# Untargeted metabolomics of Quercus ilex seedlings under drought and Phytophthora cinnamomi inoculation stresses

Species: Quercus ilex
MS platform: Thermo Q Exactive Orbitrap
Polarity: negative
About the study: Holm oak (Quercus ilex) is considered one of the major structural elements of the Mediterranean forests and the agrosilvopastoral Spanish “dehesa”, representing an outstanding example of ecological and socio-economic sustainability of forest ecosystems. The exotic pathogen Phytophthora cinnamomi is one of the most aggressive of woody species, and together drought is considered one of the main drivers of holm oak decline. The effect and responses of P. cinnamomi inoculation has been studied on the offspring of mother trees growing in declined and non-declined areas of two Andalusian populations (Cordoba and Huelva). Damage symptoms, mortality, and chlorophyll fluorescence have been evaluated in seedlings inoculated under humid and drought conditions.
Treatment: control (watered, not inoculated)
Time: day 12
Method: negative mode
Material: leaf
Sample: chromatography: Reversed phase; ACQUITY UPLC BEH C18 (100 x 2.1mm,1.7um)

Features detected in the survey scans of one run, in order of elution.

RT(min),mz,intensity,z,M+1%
5.71,665.169,6.4e5,-,-
5.71,491.083,6.1e5,-,-
5.72,567.208,4.9e6,1,32
5.72,375.166,4.8e6,-,-
5.72,489.161,2.8e6,1,27
5.72,515.044,2.6e6,1,29
5.72,383.135,2.1e6,-,-
5.72,399.129,1.9e6,-,-
5.72,551.234,1.7e6,1,30
5.72,521.202,1.5e6,-,-
5.72,443.155,1.1e6,1,29
5.72,475.182,8.8e5,-,-
5.72,403.114,6.5e5,-,-
5.72,463.183,6.4e5,-,-
5.72,601.229,5.9e5,1,35
5.72,557.147,5.3e5,-,-
5.74,597.219,3.4e6,1,37
5.74,563.195,2.1e6,1,24
5.74,501.161,1.8e6,1,26
5.74,477.067,1.6e6,1,23
5.74,227.129,1.2e6,-,-
5.74,355.103,1.2e6,-,-
5.74,467.117,1.1e6,-,-
5.74,547.180,9.1e5,1,29
5.74,171.066,6.1e5,-,-
5.74,485.179,5.1e5,-,-
5.75,431.059,4.2e6,-,-
5.75,575.197,3.3e6,1,25
5.75,317.066,3.1e6,-,-
5.75,551.213,3.1e6,1,32
5.75,555.223,2.4e6,1,33
5.75,359.135,2.2e6,-,-
5.75,415.197,1.7e6,-,-
5.75,613.271,1.4e6,1,33
5.75,505.208,1.2e6,-,-
5.75,509.164,1.2e6,-,-
5.75,635.159,1.1e6,-,-
5.75,519.187,1.0e6,-,-
5.75,539.153,8.6e5,-,-
5.76,573.234,2.2e6,1,32
5.76,361.093,2.1e6,1,18
5.76,333.138,1.6e6,-,-
5.76,619.240,1.0e6,1,32
5.76,495.094,9.1e5,-,-
5.76,393.156,9.1e5,-,-
5.76,461.164,6.3e5,-,-
5.78,393.177,1.9e6,1,21
5.78,470.178,1.2e6,-,-
5.78,593.208,1.1e6,-,-
5.79,499.204,4.8e6,1,24
5.79,599.104,3.4e6,1,30
5.79,401.049,2.6e6,-,-
5.79,553.213,1.4e6,1,26
5.79,345.119,1.2e6,-,-
5.79,427.161,7.8e5,-,-
5.79,481.230,7.5e5,-,-
5.79,473.166,7.0e5,-,-
5.79,713.097,5.0e5,-,-
5.80,345.098,3.0e6,1,22
5.80,379.197,2.6e6,-,-
5.80,565.192,2.2e6,1,24
5.80,433.171,2.2e6,1,18
5.80,441.198,2.0e6,-,-
5.80,911.152,1.8e6,1,49
5.80,437.166,8.4e5,-,-
5.80,537.161,7.2e5,-,-
5.80,557.224,7.1e5,-,-
5.80,496.146,6.2e5,-,-
5.80,565.249,5.6e5,-,-
5.82,577.081,4.9e6,1,23
5.82,531.075,3.7e6,1,21
5.82,271.155,3.3e6,-,-
5.82,561.065,2.4e6,1,23
5.82,651.248,1.7e6,-,-
5.82,681.237,1.2e6,-,-
5.82,749.062,1.0e6,-,-
5.82,629.114,9.3e5,-,-
5.82,483.186,7.7e5,-,-
5.82,530.198,7.7e5,-,-
5.82,581.023,7.1e5,-,-
5.82,499.065,5.9e5,-,-
5.82,545.185,5.4e5,-,-
5.83,765.094,3.7e6,1,32
5.83,316.994,3.5e6,1,12
5.83,461.072,3.3e6,1,21
5.83,331.009,3.2e6,-,-
5.83,503.211,1.8e6,-,-
5.83,349.020,1.3e6,-,-
5.83,603.005,1.3e6,-,-
5.83,363.036,1.2e6,-,-
5.83,344.988,1.1e6,-,-
5.83,503.178,7.3e5,1,35
5.83,597.276,6.2e5,-,-
5.83,645.255,6.2e5,-,-
5.85,459.150,3.9e6,1,21
5.85,481.114,3.2e6,1,26
5.85,521.223,1.8e6,1,27
5.85,623.219,1.5e6,1,32
5.85,368.986,1.1e6,-,-
5.85,491.192,1.0e6,-,-
5.85,611.198,1.0e6,1,25
5.85,307.140,9.7e5,-,-
5.85,443.192,8.9e5,-,-
5.85,249.080,8.4e5,-,-
5.85,347.004,6.8e5,-,-
5.85,497.224,6.5e5,-,-
5.85,527.138,6.4e5,-,-
5.85,379.030,5.8e5,-,-
5.85,555.208,5.5e5,-,-
5.86,549.101,3.9e6,1,25
5.86,501.161,1.4e6,1,21
5.86,491.156,9.2e5,-,-
5.86,605.185,7.4e5,-,-
5.86,551.251,7.2e5,-,-
5.86,412.104,6.8e5,-,-
5.86,503.096,6.1e5,-,-
5.86,661.287,5.4e5,1,40
5.86,553.193,5.3e5,-,-
5.87,433.114,4.2e6,1,25
5.87,465.198,3.3e6,1,20
5.87,547.107,2.0e6,-,-
5.87,479.119,1.4e6,-,-
5.87,549.255,9.8e5,-,-
5.87,567.229,8.8e5,1,39
5.87,397.114,7.7e5,-,-
5.87,617.244,6.4e5,-,-
5.87,549.122,6.4e5,-,-
5.87,535.239,6.2e5,-,-
5.87,563.234,6.2e5,-,-
5.87,567.171,5.0e5,-,-
5.89,493.099,4.8e6,1,25
5.89,361.150,3.5e6,1,19
5.89,112.982,2.5e6,-,-
5.89,621.237,2.3e6,1,26
5.89,589.230,2.2e6,1,35
5.89,601.229,1.3e6,1,37
5.89,407.228,1.1e6,-,-
5.89,651.226,1.1e6,-,-
5.89,475.218,7.8e5,1,27
5.89,481.230,7.3e5,-,-
5.89,449.109,5.9e5,1,22
5.89,755.182,5.8e5,-,-
5.89,285.134,5.4e5,-,-
5.90,431.192,3.6e6,1,23
5.90,397.150,3.6e6,1,22
5.90,110.976,3.4e6,-,-
5.90,112.982,2.4e6,-,-
5.90,235.926,1.6e6,-,-
5.90,677.185,1.2e6,-,-
5.90,693.201,1.2e6,1,44
5.90,315.087,1.2e6,1,18
5.90,511.143,9.7e5,-,-
5.90,567.208,8.9e5,-,-
5.90,347.113,7.7e5,-,-
5.90,615.185,6.7e5,-,-
5.90,535.203,6.6e5,-,-
5.92,447.187,2.9e6,1,23
5.92,331.140,1.4e6,-,-
5.92,515.174,1.4e6,-,-
5.92,631.240,1.2e6,-,-
5.92,489.161,1.2e6,1,22
5.92,589.212,7.9e5,-,-
5.92,437.055,6.3e5,-,-
5.92,679.263,6.2e5,-,-
5.92,507.148,6.1e5,-,-
5.93,523.164,2.7e6,1,19
5.93,413.143,2.0e6,1,16
5.93,467.167,1.8e6,1,26
5.93,569.223,1.8e6,1,38
5.93,595.202,1.8e6,1,32
5.93,443.132,1.1e6,-,-
5.93,549.198,1.1e6,-,-
5.93,511.124,8.2e5,-,-
5.93,527.213,7.3e5,-,-
5.93,639.206,6.8e5,-,-
5.94,130.944,3.7e6,-,-
5.94,461.239,3.2e6,1,23
5.94,561.195,2.6e6,1,24
5.94,463.218,2.4e6,-,-
5.94,527.234,2.1e6,1,29
5.94,461.107,1.9e6,1,25
5.94,499.198,1.5e6,-,-
5.94,551.234,1.1e6,1,27
5.94,695.507,1.0e6,-,-
5.94,443.154,9.6e5,-,-
5.94,359.135,8.2e5,-,-
5.94,359.124,7.8e5,-,-
5.94,613.213,7.5e5,-,-
5.94,669.195,7.2e5,-,-
5.94,595.170,6.6e5,-,-
5.94,427.161,6.3e5,-,-
5.94,847.282,6.1e5,1,66
5.94,526.214,5.0e5,-,-
5.96,611.255,5.2e6,1,31
5.96,461.164,5.1e6,1,22
5.96,539.234,3.3e6,1,27
5.96,629.114,2.3e6,1,32
5.96,574.225,2.1e6,1,23
5.96,131.071,1.9e6,-,-
5.96,635.253,1.7e6,1,28
